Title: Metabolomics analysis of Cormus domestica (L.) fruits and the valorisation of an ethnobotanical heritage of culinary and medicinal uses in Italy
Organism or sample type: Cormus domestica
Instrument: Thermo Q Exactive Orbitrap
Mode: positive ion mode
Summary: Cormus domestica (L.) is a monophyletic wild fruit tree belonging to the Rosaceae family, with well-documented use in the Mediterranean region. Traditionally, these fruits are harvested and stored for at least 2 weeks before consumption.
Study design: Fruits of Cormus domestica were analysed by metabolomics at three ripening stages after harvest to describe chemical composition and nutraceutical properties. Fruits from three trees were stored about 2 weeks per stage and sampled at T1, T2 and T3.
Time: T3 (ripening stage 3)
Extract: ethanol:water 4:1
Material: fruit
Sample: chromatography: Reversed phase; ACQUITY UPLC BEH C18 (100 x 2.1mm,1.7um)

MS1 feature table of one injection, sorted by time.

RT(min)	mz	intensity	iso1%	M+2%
0.40	143.0355	9.0e6	11	10
0.40	106.9630	8.8e6	-	-
0.40	198.9396	8.3e6	11	18
0.40	146.0296	7.8e6	13	16
0.40	111.0093	6.3e6	-	-
0.40	217.9506	5.7e6	14	-
0.40	88.9524	5.7e6	-	-
0.40	177.0067	4.4e6	-	-
0.40	346.9082	4.3e6	20	-
0.40	140.9522	4.2e6	-	-
0.40	176.9704	4.2e6	-	-
0.40	114.0398	3.9e6	-	-
0.40	144.9806	3.9e6	-	-
0.40	241.9992	3.3e6	28	30
0.40	201.9733	3.1e6	-	-
0.40	202.9703	3.1e6	-	-
0.40	330.9306	3.1e6	33	31
0.40	182.9620	2.9e6	-	-
0.40	442.8777	2.7e6	32	-
0.40	239.9662	2.6e6	20	-
0.40	254.9324	2.6e6	-	-
0.40	70.9794	2.4e6	-	-
0.40	142.9491	2.2e6	-	-
0.40	73.0133	2.2e6	-	-
0.40	344.9463	2.0e6	-	-
0.40	272.9430	1.9e6	-	-
0.40	258.9276	1.9e6	-	-
0.40	458.8553	1.8e6	-	-
0.40	167.9631	1.8e6	-	-
0.40	256.0149	1.7e6	-	-
0.40	348.9411	1.7e6	-	-
0.40	258.8913	1.6e6	-	-
0.40	159.0500	1.6e6	-	-
0.40	240.9168	1.6e6	-	-
0.40	256.9293	1.4e6	-	-
0.40	274.9400	1.4e6	-	-
0.40	398.9051	1.4e6	-	-
0.40	110.9600	1.3e6	-	-
0.40	89.1072	1.3e6	-	-
0.40	181.9787	1.2e6	-	-
0.40	220.9431	1.2e6	-	-
0.40	255.9437	1.1e6	-	-
0.40	118.0347	1.1e6	-	-
0.40	302.9358	1.0e6	-	-
0.40	288.9556	9.7e5	-	-
0.40	238.8837	9.6e5	-	-
0.40	79.0177	9.5e5	-	-
0.41	171.9914	7.8e6	-	-
0.41	218.9479	7.8e6	-	-
0.41	156.0139	7.5e6	11	-
0.41	149.9525	5.0e6	-	-
0.41	328.8975	3.4e6	-	-
0.41	151.9494	2.8e6	-	-
0.41	174.9911	2.4e6	-	-
0.41	256.8943	2.3e6	-	-
0.41	344.8752	2.3e6	-	-
0.41	264.9541	2.2e6	-	-
0.41	153.9482	2.2e6	-	-
0.41	152.9684	2.1e6	-	-
0.41	82.0136	2.1e6	-	-
0.41	86.0255	2.1e6	-	-
0.41	360.9237	2.0e6	-	-
0.41	286.9583	1.9e6	-	-
0.41	312.9198	1.8e6	-	-
0.41	362.8856	1.8e6	-	-
0.41	129.9789	1.7e6	-	-
0.41	257.9769	1.5e6	-	-
0.41	162.0072	1.5e6	-	-
0.41	90.5257	1.4e6	-	-
0.41	270.9099	1.4e6	-	-
0.41	223.9886	1.4e6	-	-
0.41	190.0021	1.1e6	-	-
0.41	242.9139	1.1e6	-	-
0.41	182.9021	9.6e5	-	-
0.42	130.0860	2.1e6	-	-
0.42	174.0245	2.1e6	-	-
0.42	157.0146	1.1e6	-	-
0.42	156.0418	5.3e6	-	-
0.42	156.0765	1.9e6	-	-
0.42	145.0259	1.4e6	-	-
0.42	234.1808	1.3e6	-	-
0.42	252.0452	9.6e5	-	-
0.43	252.8821	8.3e6	-	-
0.43	429.2398	1.2e6	-	-
0.43	488.7887	5.9e6	-	-
0.43	420.8046	4.1e6	-	-
0.43	338.8412	2.6e6	-	-
0.43	572.7501	2.5e6	-	-
0.43	588.7272	1.6e6	-	-
0.43	656.7116	1.5e6	-	-
0.43	574.7480	1.4e6	-	-
0.43	740.6731	1.1e6	-	-
0.43	590.7253	1.0e6	-	-
0.44	526.7568	8.4e6	-	-
0.44	442.7954	7.7e6	-	-
0.44	358.8342	7.2e6	-	-
0.44	190.9116	6.6e6	-	-
0.44	320.2347	5.5e6	20	7
0.44	528.7548	3.3e6	-	-
0.44	251.0303	2.1e6	-	-
0.44	694.6793	1.8e6	-	-
0.44	106.9504	1.5e6	-	-
0.44	378.8039	1.4e6	-	-
0.44	626.6920	8.7e6	-	-
0.44	294.8430	7.0e6	-	-
0.44	628.6901	5.2e6	-	-
0.44	546.7269	4.5e6	-	-
0.44	710.6534	4.3e6	-	-
0.44	462.7653	3.5e6	-	-
0.44	444.7935	3.2e6	-	-
0.44	610.7180	3.0e6	-	-
0.44	712.6513	2.5e6	-	-
0.44	360.8322	2.3e6	-	-
0.44	213.0745	2.1e6	-	-
0.44	218.0422	2.1e6	-	-
0.44	794.6149	2.0e6	-	-
0.44	160.0368	1.8e6	-	-
0.44	796.6131	1.8e6	-	-
0.44	210.8817	1.8e6	-	-
0.44	612.7161	1.5e6	-	-
0.44	630.6890	1.3e6	-	-
0.44	265.1115	9.9e5	-	-
0.44	192.9098	9.6e5	-	-
0.45	181.9613	6.3e6	-	-
0.45	106.0494	6.5e6	-	-
0.45	176.8938	3.1e6	-	-
0.45	164.1279	2.9e6	-	-
0.45	208.9720	1.6e6	-	-
0.46	309.0577	8.2e6	-	-
0.46	387.1467	7.1e6	-	-
0.46	397.0738	4.9e6	-	-
0.46	296.0658	4.4e6	-	-
0.46	316.1235	4.3e6	-	-
0.46	235.0208	3.6e6	-	-
0.46	191.0311	2.4e6	-	-
0.46	217.0107	2.3e6	-	-
0.46	292.0913	2.2e6	-	-
0.46	203.0315	1.8e6	-	-
0.46	189.0157	1.6e6	-	-
0.46	122.0809	8.7e6	-	-
0.46	281.0629	6.3e6	-	-
0.46	476.1602	5.7e6	-	-
0.46	455.1153	3.8e6	-	-
0.46	288.1285	3.2e6	-	-
0.46	175.1186	3.0e6	-	-
0.46	286.1129	1.7e6	-	-
0.46	237.0365	1.5e6	-	-
0.46	441.1003	1.0e6	-	-
0.47	86.0598	8.6e6	-	-
0.47	270.1179	6.4e6	-	-
0.47	272.1335	4.3e6	-	-
0.47	687.1732	2.9e6	-	-
0.47	88.0391	2.7e6	-	-
0.47	102.0547	5.4e6	-	-
0.47	252.1073	4.9e6	-	-
0.47	149.0264	4.3e6	-	-
0.47	84.0442	3.7e6	-	-
0.47	458.1495	3.6e6	-	-
0.47	205.0812	3.5e6	-	-
0.47	194.1019	3.2e6	-	-
0.47	365.1650	2.8e6	-	-
0.47	432.1708	2.2e6	-	-
0.47	145.0426	2.0e6	-	-
0.47	100.0755	2.0e6	-	-
0.47	296.0973	1.9e6	-	-
0.47	472.1651	1.8e6	-	-
0.47	309.1286	1.8e6	-	-
0.47	159.0760	1.7e6	-	-
0.47	74.0234	1.6e6	-	-
0.47	177.0867	1.5e6	-	-
0.47	129.0586	1.4e6	-	-
0.47	492.1914	9.7e5	-	-
0.48	211.0596	7.9e6	-	-
0.48	286.0917	7.0e6	-	-
0.48	649.2175	6.4e6	27	-
0.48	187.0598	6.4e6	-	-
0.48	265.0914	5.8e6	-	-
0.48	291.1070	5.5e6	-	-
0.48	266.1230	5.5e6	-	-
0.48	223.0919	4.5e6	-	-
0.48	451.1440	4.2e6	-	-
0.48	110.0598	4.0e6	-	-
0.48	282.1181	3.6e6	-	-
0.48	310.1128	3.6e6	-	-
0.48	261.0957	3.4e6	-	-
0.48	427.1439	3.3e6	-	-
0.48	490.1756	3.2e6	-	-
0.48	243.1183	2.8e6	-	-
0.48	430.1551	2.4e6	-	-
0.48	328.1056	2.1e6	-	-
0.48	273.0966	2.1e6	-	-
0.48	469.1544	1.9e6	-	-
0.48	353.0837	1.7e6	-	-
0.48	414.1597	1.5e6	-	-
0.48	235.0921	1.5e6	-	-
0.48	191.1022	7.5e6	-	-
0.48	176.0914	7.3e6	-	-
0.48	169.0492	7.0e6	-	-
0.48	193.0492	6.0e6	-	-
0.48	272.1124	6.0e6	-	-
